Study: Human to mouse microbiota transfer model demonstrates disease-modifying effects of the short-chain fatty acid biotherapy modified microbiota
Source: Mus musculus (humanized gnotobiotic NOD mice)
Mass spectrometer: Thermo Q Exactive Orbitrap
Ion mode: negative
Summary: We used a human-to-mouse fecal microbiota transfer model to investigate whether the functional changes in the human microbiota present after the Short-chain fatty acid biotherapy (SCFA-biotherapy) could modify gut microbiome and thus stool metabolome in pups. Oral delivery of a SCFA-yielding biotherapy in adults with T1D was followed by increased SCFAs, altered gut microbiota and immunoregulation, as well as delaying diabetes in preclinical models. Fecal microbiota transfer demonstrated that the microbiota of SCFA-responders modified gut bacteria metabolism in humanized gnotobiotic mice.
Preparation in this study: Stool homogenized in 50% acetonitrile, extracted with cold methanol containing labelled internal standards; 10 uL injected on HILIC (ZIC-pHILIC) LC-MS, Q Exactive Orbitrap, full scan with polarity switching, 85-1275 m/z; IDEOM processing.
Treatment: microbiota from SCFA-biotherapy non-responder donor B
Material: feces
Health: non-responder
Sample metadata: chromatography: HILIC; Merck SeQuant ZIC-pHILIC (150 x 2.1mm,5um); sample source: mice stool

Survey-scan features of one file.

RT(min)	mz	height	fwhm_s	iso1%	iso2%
14.76	408.1505	7.8e5	35	-	-
14.76	161.0562	4.1e5	17	-	-
14.76	315.1310	4.1e5	25	-	-
14.77	227.1036	8.3e5	90	-	-
14.79	321.0715	9.2e5	15	20	-
14.79	146.0553	6.8e5	15	-	-
14.79	228.0510	5.0e5	65	-	-
14.79	384.1148	4.0e5	45	-	-
14.80	88.0402	1.9e6	13	-	-
14.80	146.0336	8.1e5	15	-	-
14.80	329.0861	6.7e5	30	-	-
14.80	211.0821	5.9e5	23	-	-
14.80	249.0973	5.6e5	40	-	-
14.80	312.1202	5.0e5	15	-	-
14.80	185.0565	3.2e5	45	-	-
14.80	92.0473	3.2e5	16	-	-
14.82	222.0439	1.9e6	38	18	-
14.82	280.0919	8.8e5	19	-	-
14.82	272.1243	5.5e5	30	-	-
14.82	146.0694	4.6e5	15	-	-
14.82	344.0970	3.7e5	34	-	-
14.82	251.0556	3.3e5	22	-	-
14.83	415.1829	1.6e6	43	19	-
14.83	259.0820	1.0e6	17	-	-
14.83	146.0649	9.1e5	9	-	-
14.83	431.1185	3.1e5	26	-	-
14.85	273.0612	2.2e6	73	11	-
14.85	199.0610	1.7e6	32	-	-
14.85	232.0458	1.6e6	15	-	-
14.85	146.0363	8.5e5	9	-	-
14.85	181.0139	7.7e5	22	-	-
14.85	186.0263	5.1e5	17	-	-
14.85	349.1608	4.0e5	29	-	-
14.85	146.0299	4.0e5	15	-	-
14.85	324.0937	3.5e5	9	-	-
14.86	152.0595	2.3e6	15	-	-
14.86	335.1456	1.9e6	16	16	-
14.86	102.0558	1.8e6	15	-	-
14.86	290.0701	1.3e6	18	-	-
14.86	326.1088	9.5e5	31	-	-
14.86	153.0554	6.9e5	17	-	-
14.86	300.0470	5.0e5	16	-	-
14.86	147.0430	4.9e5	15	-	-
14.86	356.0982	3.3e5	82	-	-
14.86	137.0242	3.2e5	25	-	-
14.86	231.0618	3.1e5	21	-	-
14.88	435.1132	3.3e5	17	-	-
14.89	234.0616	1.5e6	25	12	-
14.89	219.0508	9.1e5	34	-	-
14.89	202.0031	8.2e5	15	-	-
14.89	216.0598	7.3e5	11	-	-
14.89	257.1253	7.1e5	15	-	-
14.89	297.1453	7.0e5	12	-	-
14.89	300.0850	6.0e5	24	-	-
14.89	348.0907	6.0e5	31	-	-
14.89	270.1093	5.7e5	15	-	-
14.89	244.0453	5.3e5	33	-	-
14.89	299.0780	4.6e5	41	-	-
14.89	488.1613	3.4e5	13	-	-
14.89	271.0577	3.3e5	15	-	-
14.89	208.0204	3.2e5	16	-	-
14.91	301.0545	1.5e6	20	-	-
14.91	150.0228	1.5e6	19	-	-
14.91	286.0596	1.1e6	63	-	-
14.91	241.0022	1.0e6	16	-	-
14.91	315.0822	7.1e5	13	-	-
14.91	346.1120	6.7e5	15	-	-
14.91	204.0876	4.6e5	15	-	-
14.91	368.1192	4.5e5	19	-	-
14.91	329.1348	4.3e5	18	-	-
14.91	317.0868	4.2e5	30	-	-
14.91	330.0985	3.3e5	24	-	-
14.92	303.0716	1.9e6	25	-	-
14.92	246.0611	8.9e5	81	-	-
14.92	224.0673	7.5e5	15	-	-
14.92	184.0014	5.5e5	13	-	-
14.92	280.0490	4.8e5	19	-	-
14.92	384.0947	3.6e5	17	-	-
14.94	306.0493	2.6e6	15	14	-
14.94	168.0522	3.0e5	24	-	-
14.95	131.0348	2.8e6	41	-	-
14.95	290.0875	1.1e6	25	-	-
14.95	327.0925	5.9e5	24	-	-
14.95	334.1254	3.7e5	43	-	-
14.97	391.1714	7.1e5	17	-	-
14.97	290.0455	5.0e5	21	-	-
14.98	262.0564	2.8e6	22	-	-
14.98	280.1050	1.4e6	15	-	-
15.00	355.1503	1.0e6	15	-	-
15.00	240.0252	4.7e5	17	-	-
15.00	127.0511	3.8e5	20	-	-
15.00	296.1610	3.2e5	22	-	-
15.02	269.0883	7.2e5	39	-	-
15.02	173.0927	6.0e5	15	-	-
15.02	313.1139	4.8e5	21	-	-
15.02	262.0342	3.1e5	13	-	-
15.03	306.1196	1.0e6	27	-	-
15.03	187.0608	7.9e5	21	-	-
15.03	167.0435	5.6e5	14	-	-
15.03	430.2284	4.7e5	22	-	-
15.05	266.0882	2.0e6	15	13	-
15.05	196.0613	1.1e6	24	-	-
15.05	152.0724	9.1e5	15	-	-
15.05	144.0776	6.9e5	13	-	-
15.05	94.0296	4.9e5	22	-	-
15.05	464.2145	4.7e5	16	-	-
15.05	141.0042	3.5e5	12	-	-
15.06	124.0400	3.3e6	22	9	-
15.06	142.0508	1.1e6	25	-	-
15.06	202.1194	6.1e5	14	-	-
15.06	430.1929	4.7e5	29	-	-
15.06	209.0122	3.5e5	18	-	-
15.06	325.1248	3.4e5	10	-	-
15.06	263.0597	3.1e5	20	-	-
15.08	119.0348	1.8e6	48	-	-
15.08	271.1413	1.5e6	29	-	-
15.08	451.1928	7.8e5	68	24	-
15.08	389.1679	5.1e5	30	-	-
15.09	89.0242	3.1e6	49	-	-
15.09	101.0242	2.3e6	54	-	-
15.09	359.1191	9.8e5	14	-	-
15.09	141.0165	8.1e5	51	-	-
15.09	277.1043	5.4e5	19	-	-
15.09	87.0084	4.9e5	49	-	-
15.09	313.1519	3.9e5	16	-	-
15.09	155.0349	3.7e5	87	-	-
15.09	381.1008	3.1e5	19	-	-
15.11	113.0242	2.7e6	59	-	-
15.11	143.0348	1.6e6	51	-	-
15.11	262.0928	9.0e5	15	-	-
15.11	205.0714	8.8e5	48	-	-
15.11	359.0616	8.6e5	24	-	-
15.11	247.0932	8.4e5	30	-	-
15.11	215.0671	6.8e5	14	-	-
15.11	207.0507	6.2e5	49	-	-
15.11	357.1419	4.6e5	20	-	-
15.11	531.2778	4.4e5	15	-	-
15.12	160.0613	1.0e6	37	-	-
15.12	149.0453	7.0e5	55	-	-
15.12	260.1247	5.8e5	14	-	-
15.12	436.1556	3.2e5	26	-	-
15.14	229.0351	1.6e6	26	-	-
15.14	233.0775	1.3e6	16	-	-
15.14	332.1460	6.8e5	32	-	-
15.14	180.0593	6.7e5	26	-	-
15.14	126.0559	5.9e5	23	-	-
15.14	423.1179	4.8e5	14	-	-
15.14	162.0407	4.5e5	18	-	-
15.14	344.1111	3.2e5	15	-	-
15.15	175.0246	2.0e6	21	-	-
15.15	236.0773	1.4e6	21	-	-
15.15	373.1595	7.6e5	14	-	-
15.15	286.1058	7.4e5	48	-	-
15.15	378.1036	7.4e5	17	-	-
15.15	433.1804	7.2e5	26	22	-
15.15	291.1196	4.8e5	26	-	-
15.15	243.0983	3.7e5	25	-	-
15.15	337.0769	3.1e5	60	-	-
15.17	245.0664	1.5e6	20	-	-
15.17	413.1075	6.7e5	21	-	-
15.17	314.0867	6.3e5	18	-	-
15.17	414.1988	4.5e5	36	-	-
15.18	269.0663	1.6e6	30	11	-
15.18	310.0684	6.2e5	17	-	-
15.18	551.2572	3.8e5	41	-	-
15.18	258.0609	3.3e5	40	-	-
15.20	169.0504	3.3e5	26	-	-
15.21	340.1102	1.4e6	15	-	-
15.21	451.1665	7.0e5	11	24	-
15.21	312.0938	4.2e5	16	-	-
15.21	637.2673	4.0e5	14	-	-
15.21	235.0822	3.6e5	23	-	-
15.21	356.0833	3.1e5	16	-	-
15.23	491.2657	9.3e5	70	-	-
15.23	213.0402	8.5e5	53	-	-
15.23	423.0595	4.0e5	26	-	-
15.23	295.0667	3.3e5	18	-	-
15.23	474.1461	3.1e5	18	-	-
15.24	115.0034	1.0e6	21	-	-
15.24	189.0403	8.9e5	20	-	-
15.24	115.0399	4.6e5	27	-	-
15.26	374.1677	1.8e6	15	21	-
15.26	253.0930	5.0e5	19	-	-
15.26	239.0666	4.1e5	17	-	-
15.26	334.0756	3.1e5	17	-	-
15.27	137.0405	2.9e6	16	-	-
15.27	154.0119	2.0e6	16	-	-
15.27	316.1149	1.4e6	36	13	-
15.27	229.0463	5.8e5	18	-	-
15.27	114.0195	4.6e5	17	-	-
15.27	187.9874	4.5e5	15	-	-
15.27	384.1884	4.3e5	16	-	-
15.27	211.0012	3.6e5	21	-	-
15.27	311.1243	3.4e5	13	-	-
15.27	243.0868	3.1e5	17	-	-
15.27	336.0390	3.1e5	40	-	-
15.29	159.0296	1.8e6	26	-	-
15.29	171.0297	1.4e6	23	-	-
15.29	190.0718	1.2e6	15	-	-
15.29	171.0062	9.9e5	13	-	-
